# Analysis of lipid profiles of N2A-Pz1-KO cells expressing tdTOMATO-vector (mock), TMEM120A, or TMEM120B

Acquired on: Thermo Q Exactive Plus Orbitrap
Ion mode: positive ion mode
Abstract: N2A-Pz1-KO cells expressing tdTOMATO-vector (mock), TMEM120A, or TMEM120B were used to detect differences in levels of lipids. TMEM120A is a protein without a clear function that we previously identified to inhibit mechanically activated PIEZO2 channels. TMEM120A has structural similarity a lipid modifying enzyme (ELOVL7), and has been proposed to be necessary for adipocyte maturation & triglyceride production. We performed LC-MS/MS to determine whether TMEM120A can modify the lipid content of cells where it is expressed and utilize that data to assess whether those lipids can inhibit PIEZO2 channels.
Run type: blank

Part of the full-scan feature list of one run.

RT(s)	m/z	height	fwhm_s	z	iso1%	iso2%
369	555.889	2.2e5	131	1	18	-
389	377.191	6.3e4	12	1	24	-
391	425.156	2.9e5	15	-	-	-
392	420.201	2.0e5	13	1	26	4
392	403.175	1.6e5	16	1	27	-
393	426.160	8.0e4	14	-	-	-
396	387.180	2.7e6	12	1	24	3
396	474.284	1.3e6	12	1	31	5
396	432.237	1.1e6	12	1	27	3
396	409.161	8.1e5	12	1	25	4
396	488.300	5.6e5	12	1	30	5
396	500.280	8.4e4	11	-	-	-
396	461.272	8.3e4	11	1	16	-
397	404.206	4.0e6	12	1	25	3
397	425.135	1.0e5	12	-	-	-
397	446.253	7.7e4	11	1	29	-
397	385.164	7.4e4	16	1	24	-
398	460.269	2.7e5	12	-	-	-
398	418.222	1.2e5	10	1	31	-
398	430.203	7.3e4	12	-	-	-
398	445.233	7.8e4	10	-	-	-
398	448.213	6.1e4	11	1	27	-
401	319.186	6.3e5	12	1	16	-
401	302.159	3.0e5	11	1	18	-
401	324.141	1.1e5	11	-	-	-
401	389.264	1.8e5	11	1	23	-
401	403.280	9.8e4	11	-	-	-
410	332.994	1.8e5	65	1	12	-
411	354.939	1.8e5	61	-	-	-
412	372.912	6.0e4	75	-	-	-
418	370.912	1.7e5	72	-	-	-
421	356.279	9.5e4	13	1	24	-
422	370.295	9.7e4	11	1	26	-
422	360.956	9.2e4	96	-	-	-
422	350.967	8.6e4	74	-	-	-
424	420.201	1.6e5	12	1	25	-
426	430.243	6.0e4	47	-	-	-
427	359.206	7.4e4	64	1	26	-
429	327.008	7.5e5	57	-	-	-
429	329.005	7.4e5	56	1	10	31
430	414.112	1.0e5	47	1	18	-
431	328.011	8.1e4	49	-	-	-
431	428.128	6.6e4	43	-	-	-
432	416.109	1.1e5	48	1	20	-
433	430.125	6.5e4	24	-	-	-
435	348.966	2.4e5	70	-	-	-
439	306.263	1.0e5	66	-	-	-
440	337.104	1.9e6	59	1	20	-
440	332.149	1.8e6	56	1	20	-
440	315.122	1.6e6	57	1	21	2
441	402.227	8.8e5	46	1	24	3
441	416.242	3.2e5	43	1	27	-
441	331.300	8.6e4	40	-	-	-
441	358.222	8.6e4	49	-	-	-
443	332.296	3.3e5	40	1	19	-
444	307.247	2.2e5	63	-	-	-
444	329.229	7.0e4	58	-	-	-
446	304.299	2.1e5	18	1	23	-
447	324.274	1.7e5	56	-	-	-
458	633.351	6.1e4	11	1	37	39
460	409.237	3.6e5	23	-	-	-
460	488.313	2.5e5	11	-	-	-
460	354.284	2.5e5	48	-	-	-
461	387.192	8.6e5	12	1	22	2
461	343.295	1.6e5	23	1	24	-
461	409.174	3.2e5	11	1	23	-
461	474.297	2.3e5	12	1	28	4
461	404.219	1.9e5	12	1	21	-
462	485.257	8.4e4	18	-	-	-
462	489.316	8.1e4	12	-	-	-
462	432.250	1.4e5	12	-	-	-
463	431.219	1.8e5	22	-	-	-
463	568.347	7.5e4	18	1	31	-
464	332.279	8.7e4	30	-	-	-
464	484.254	3.1e5	18	-	-	-
464	410.240	1.1e5	23	-	-	-
465	382.316	3.5e5	43	1	21	-
465	554.332	8.6e4	16	1	33	-
467	304.284	9.4e5	19	1	20	-
467	302.305	1.1e5	16	-	-	-
468	366.284	7.7e4	40	-	-	-
468	456.390	6.3e4	15	-	-	-
468	327.213	1.2e5	31	-	-	-
469	470.302	7.9e4	10	-	-	-
469	455.387	2.4e5	15	-	-	-
469	469.403	1.8e5	13	1	23	-
469	311.126	1.4e5	16	-	-	-
469	305.232	1.4e5	33	-	-	-
469	441.371	1.0e5	14	-	-	-
470	322.258	2.7e5	35	1	18	-
470	369.182	7.0e4	10	-	-	-
471	456.286	7.0e4	9	-	-	-
471	386.208	6.3e4	12	1	28	-
471	378.321	5.9e4	34	-	-	-
471	303.141	9.0e4	25	-	-	-
472	320.243	1.2e5	34	-	-	-
477	428.198	2.3e5	20	1	28	-
477	473.948	1.8e5	24	-	-	-
477	360.327	1.3e5	25	1	22	-
477	415.186	6.6e4	20	-	-	-
477	327.077	6.6e5	21	-	-	-
477	330.169	9.5e4	27	1	29	-
477	349.134	7.5e4	19	1	38	-
478	316.320	1.6e6	31	1	21	-
478	349.059	6.7e4	19	1	30	-
478	307.093	4.6e5	27	1	21	-
478	414.182	2.2e5	22	-	-	-
478	455.870	1.4e5	22	-	-	-
478	436.239	8.7e4	20	-	-	-
478	490.920	8.5e4	21	-	-	-
479	445.917	7.4e5	24	-	-	-
479	310.201	2.3e5	26	-	-	-
479	450.255	9.8e4	14	-	-	-
479	449.911	1.1e6	23	-	-	-
479	302.138	4.3e5	27	-	-	-
479	477.942	2.9e5	21	1	15	-
479	448.917	1.5e5	20	-	-	-
479	440.357	1.3e5	25	-	-	-
479	468.843	1.2e5	21	-	-	-
479	492.917	6.7e4	20	-	-	-
479	466.846	6.0e4	23	-	-	-
480	451.908	5.4e5	22	-	-	-
480	453.873	1.8e5	24	-	-	-
480	461.929	7.4e4	16	-	-	-
480	433.888	2.5e5	22	-	-	-
480	437.373	8.2e4	16	-	-	-
481	479.939	1.3e5	24	-	-	-
481	436.879	2.8e5	22	-	-	-
482	328.081	1.3e5	21	-	-	-
482	446.920	8.6e4	20	-	-	-
482	458.860	1.7e5	20	-	-	-
482	410.311	6.3e4	20	-	-	-
484	429.894	1.8e5	21	-	-	-
484	434.881	1.1e6	22	-	-	-
484	456.863	5.7e5	23	1	14	-
484	450.914	1.3e5	23	-	-	-
484	331.187	9.9e4	21	1	27	-
485	430.887	3.0e6	23	1	10	81
485	452.869	1.7e6	23	-	-	-
485	447.914	1.4e6	23	-	-	-
485	454.866	1.4e6	23	-	-	-
485	450.872	9.0e5	23	1	12	-
485	475.945	3.3e5	24	-	-	-
485	428.891	1.6e6	23	-	-	-
485	390.218	6.7e4	15	-	-	-
486	417.246	2.1e5	22	-	-	-
486	381.109	1.5e5	18	-	-	-
486	365.135	5.0e6	21	-	-	-
486	707.281	2.2e5	15	-	-	-
486	453.905	1.3e5	22	-	-	-
486	435.885	1.0e5	23	-	-	-
487	470.840	1.0e5	22	-	-	-
488	343.153	1.1e7	20	-	-	-
488	388.211	1.6e6	21	-	-	-
488	362.187	1.7e5	16	-	-	-
488	708.285	9.7e4	15	1	28	-
488	444.274	3.9e6	21	1	28	-
488	447.138	6.2e4	14	-	-	-
489	432.265	2.6e5	20	-	-	-
489	344.157	2.4e6	21	1	10	-
489	416.242	8.2e5	21	-	-	-
489	338.289	9.3e4	23	-	-	-
490	366.138	1.1e6	20	1	12	-
490	389.214	4.0e5	20	-	-	-
490	332.330	3.3e5	13	1	22	-
490	374.195	1.9e5	20	-	-	-
490	401.206	8.8e4	18	1	29	-
490	360.180	6.7e6	20	1	23	-
490	318.300	1.1e5	16	-	-	-
491	430.258	6.6e6	21	1	27	-
491	752.514	6.9e4	10	1	45	-
491	446.280	1.7e5	20	-	-	-
493	350.172	2.0e5	10	-	-	-
493	330.209	1.6e5	18	-	-	-
493	357.146	1.2e5	16	-	-	-
493	335.165	9.5e4	16	-	-	-
495	708.488	8.2e4	13	-	-	-
495	436.399	9.5e4	15	-	-	-
495	501.407	5.9e4	15	-	-	-
496	336.282	9.1e4	17	-	-	-
497	422.383	1.6e5	15	1	27	-
497	380.336	6.6e4	13	-	-	-
499	352.305	1.1e6	21	-	-	-
499	357.260	1.6e5	19	-	-	-
499	364.341	8.5e4	22	-	-	-
499	335.278	4.1e5	21	-	-	-
499	301.177	3.2e5	16	-	-	-
499	336.310	1.9e5	17	-	-	-
500	378.357	5.9e5	15	-	-	-
500	620.435	1.6e5	9	-	-	-
501	309.282	5.0e5	7	1	9	-
501	353.308	2.2e5	18	-	-	-
501	302.180	8.3e4	11	-	-	-
501	393.376	7.1e4	9	-	-	-
501	664.462	1.4e5	12	-	-	-
502	313.234	6.6e5	18	-	-	-
502	308.279	2.8e6	20	-	-	-
502	303.271	1.4e5	16	-	-	-
502	341.093	7.4e4	15	-	-	-
503	324.250	2.1e5	20	-	-	-
503	621.439	7.5e4	11	-	-	-
503	725.349	4.2e5	11	1	46	-
503	484.383	7.6e4	16	-	-	-
503	400.247	7.4e4	5	-	-	-
504	309.282	5.3e5	11	-	-	-
504	576.409	1.5e5	11	-	-	-
504	315.195	1.5e5	12	-	-	-
504	354.276	2.6e5	16	-	-	-
504	392.372	2.3e5	14	-	-	-
504	444.307	1.1e5	16	-	-	-
504	325.254	7.8e4	6	-	-	-
504	473.342	6.6e4	5	-	-	-
504	312.252	6.0e4	16	-	-	-
505	474.280	4.0e5	10	1	23	-
505	544.358	1.2e5	11	1	29	-
505	302.268	6.5e5	16	-	-	-
505	440.357	1.3e5	12	1	28	-
505	352.286	9.4e4	8	-	-	-
505	630.426	9.3e4	11	-	-	-
505	466.209	9.3e4	16	-	-	-
505	345.160	7.3e4	8	-	-	-
505	577.413	6.5e4	10	-	-	-
505	406.189	6.4e4	15	-	-	-
505	361.295	6.3e4	11	-	-	-
506	421.231	2.9e5	13	1	27	-
506	451.334	1.7e5	10	-	-	-
506	673.448	1.3e5	8	-	-	-
506	335.124	1.1e5	6	-	-	-
506	359.315	1.0e5	121	-	-	-
506	334.331	7.3e4	18	-	-	-
506	314.268	6.3e4	10	-	-	-
506	446.311	6.1e4	8	-	-	-
506	486.354	2.6e6	15	1	26	-
506	368.291	3.0e5	17	-	-	-
506	396.331	1.9e5	15	-	-	-
506	379.360	1.8e5	13	-	-	-
506	497.143	1.0e5	13	-	-	-
506	311.221	8.5e4	3	-	-	-
506	537.914	7.2e4	10	-	-	-
506	316.284	7.0e4	10	-	-	-
506	361.002	6.4e4	7	-	-	-
507	313.143	3.3e5	17	-	-	-
507	324.216	2.9e5	19	-	-	-
507	314.237	1.3e5	17	-	-	-
507	759.391	9.0e4	8	-	-	-
507	399.250	7.0e6	15	1	21	-
507	532.383	2.1e5	10	-	-	-
507	328.247	1.1e5	9	-	-	-
508	406.279	6.4e6	17	-	-	-
508	463.345	4.7e6	17	-	-	-
508	500.370	2.9e6	14	1	25	5
508	465.206	3.6e5	17	-	-	-
508	305.159	1.8e5	11	-	-	-
508	746.426	1.3e5	9	-	-	-
508	558.374	1.3e5	11	-	-	-
508	378.248	5.8e7	15	1	21	2
508	743.417	5.5e6	11	1	38	11
508	629.422	2.4e5	13	-	-	-
508	405.185	2.1e5	17	-	-	-
508	381.282	1.5e5	20	-	-	-
508	781.445	1.3e5	9	-	-	-
508	326.377	1.2e5	10	-	-	-
508	314.146	9.0e4	10	-	-	-
508	361.439	8.0e4	6	-	-	-
508	398.326	6.5e4	12	-	-	-
508	370.912	6.0e4	8	-	-	-
509	420.294	5.7e5	16	1	27	-
509	374.305	1.6e5	18	-	-	-
509	460.326	8.8e4	15	-	-	-
509	355.224	6.5e4	13	-	-	-
509	361.221	8.7e7	15	1	20	2
509	383.203	2.6e7	17	1	20	-
509	448.326	2.6e7	18	1	26	4
509	434.310	3.4e6	17	1	26	3
509	366.263	8.6e5	19	1	26	-
509	661.354	3.0e5	12	1	39	-
509	488.357	2.3e5	8	1	29	-
509	419.274	2.0e5	16	-	-	-
509	475.161	1.8e5	10	-	-	-
509	381.255	1.7e5	13	-	-	-
509	401.255	1.5e5	12	-	-	-
509	621.323	6.9e4	15	-	-	-
510	462.341	1.8e7	18	-	-	-
510	407.282	1.5e6	16	1	15	-
510	399.177	9.0e5	15	1	24	8
510	464.348	7.0e5	18	1	14	-
510	380.278	5.8e5	19	-	-	-
510	371.100	6.8e4	7	-	-	-
510	337.198	6.5e4	58	-	-	-
510	301.140	9.9e5	20	1	19	-
510	392.263	6.7e5	17	-	-	-
510	738.462	5.7e5	10	1	48	18
510	472.339	1.7e5	14	1	31	-
510	476.357	9.5e4	12	-	-	-
510	386.211	9.1e4	12	-	-	-
510	474.305	7.2e4	15	-	-	-
510	487.188	6.6e4	7	-	-	-
511	330.336	6.4e5	12	1	25	-
511	364.228	2.7e5	13	-	-	-
511	352.247	1.6e5	15	-	-	-
512	477.162	8.9e4	6	-	-	-
512	765.399	7.7e4	13	-	-	-
512	389.111	2.1e5	13	1	22	23
512	361.003	7.9e4	7	-	-	-
512	446.311	7.0e4	5	-	-	-
512	697.318	6.9e4	17	-	-	-
513	393.267	1.6e5	15	-	-	-
513	325.220	8.0e4	19	-	-	-
513	330.209	6.2e4	4	-	-	-
513	344.225	1.7e5	14	-	-	-
514	371.162	9.8e4	15	-	-	-
515	360.289	1.7e5	19	-	-	-
515	349.180	1.1e5	11	-	-	-
515	371.326	8.9e4	10	-	-	-
515	332.315	1.7e5	11	-	-	-
515	657.993	6.9e4	4	-	-	-
517	444.331	1.4e5	10	-	-	-
518	394.316	6.9e4	17	-	-	-
519	336.274	1.3e5	16	-	-	-
520	400.305	8.8e4	15	1	26	-
520	398.268	7.1e4	9	-	-	-
521	305.268	1.4e5	19	-	-	-
522	322.295	2.2e5	20	-	-	-
523	356.352	2.7e5	18	1	27	-
528	350.290	8.1e4	22	-	-	-
528	356.279	1.4e5	13	-	-	-
529	360.362	7.4e4	13	1	27	-
531	361.184	7.1e4	51	-	-	-
531	317.208	2.2e5	14	1	23	-
532	312.253	7.1e5	14	1	19	2
532	375.237	8.0e4	13	-	-	-
533	358.241	1.0e5	16	1	23	-
533	340.284	8.4e4	15	1	23	-
534	339.195	7.9e4	14	-	-	-
534	312.325	7.0e4	18	-	-	-
536	505.356	2.2e5	12	1	16	-
536	448.290	1.6e5	14	1	27	-
536	470.245	8.2e4	11	-	-	-
536	403.232	2.7e6	13	1	23	3
536	385.178	6.6e4	16	-	-	-
537	425.214	5.0e5	13	1	24	-
537	329.211	1.8e5	14	-	-	-
538	490.337	9.2e5	14	1	27	-
538	504.352	7.1e5	14	-	-	-
538	329.159	2.5e5	13	-	-	-
538	420.259	7.9e4	12	1	28	-
539	476.321	1.0e5	12	1	28	-
540	366.321	1.0e5	14	1	19	-
540	325.234	5.9e4	21	-	-	-
541	600.467	1.1e5	17	1	38	-
542	346.331	3.5e5	14	1	25	-
543	556.441	1.3e5	17	-	-	-
544	313.154	8.8e4	14	-	-	-
544	313.273	1.1e5	26	-	-	-
544	331.284	6.9e4	20	-	-	-
545	345.227	9.2e4	13	1	23	-
546	353.266	1.0e5	15	1	20	-
547	304.248	5.0e6	13	1	18	1
547	332.279	2.1e5	13	-	-	-
547	309.203	6.4e5	13	1	17	-
547	301.216	1.0e5	15	1	24	-
547	388.341	7.7e4	13	-	-	-
547	346.295	6.5e4	14	1	24	-
548	323.219	3.1e5	13	1	19	-
548	374.326	1.8e5	14	-	-	-
548	512.415	1.7e5	17	-	-	-
549	301.237	2.5e5	12	1	18	-
549	318.263	1.0e5	20	1	24	-
549	328.321	9.2e4	16	-	-	-
549	311.294	1.1e5	13	-	-	-
551	369.125	1.8e5	13	1	25	-
551	310.237	1.7e5	13	-	-	-
551	480.157	1.6e5	11	-	-	-
551	319.190	1.4e5	12	1	23	-
553	468.389	2.1e5	17	1	26	-
553	463.130	1.9e5	11	1	29	20
554	456.229	1.1e5	13	-	-	-
554	470.245	1.3e5	13	-	-	-
554	397.290	6.4e4	16	-	-	-
554	425.366	6.3e4	16	-	-	-
555	306.263	7.7e5	13	1	17	-
555	334.295	1.1e5	14	-	-	-
555	658.509	8.3e4	16	1	38	-
556	311.219	2.4e5	13	1	18	-
556	358.368	3.5e5	14	1	25	-
556	376.342	2.3e5	16	1	24	-
557	330.300	1.4e5	25	-	-	-
558	370.295	1.2e5	16	-	-	-
558	312.362	9.0e4	14	-	-	-
559	574.453	8.4e4	12	1	31	-
560	588.469	7.5e4	12	-	-	-
560	509.331	1.3e5	12	-	-	-
560	614.483	1.3e5	17	-	-	-
561	424.363	2.1e5	17	-	-	-
562	372.347	1.7e5	21	-	-	-
562	321.206	1.0e5	12	1	27	-
562	339.250	7.8e4	25	-	-	-
562	338.232	1.6e5	13	-	-	-
564	570.457	1.7e5	16	1	36	-
564	331.224	1.2e5	15	-	-	-
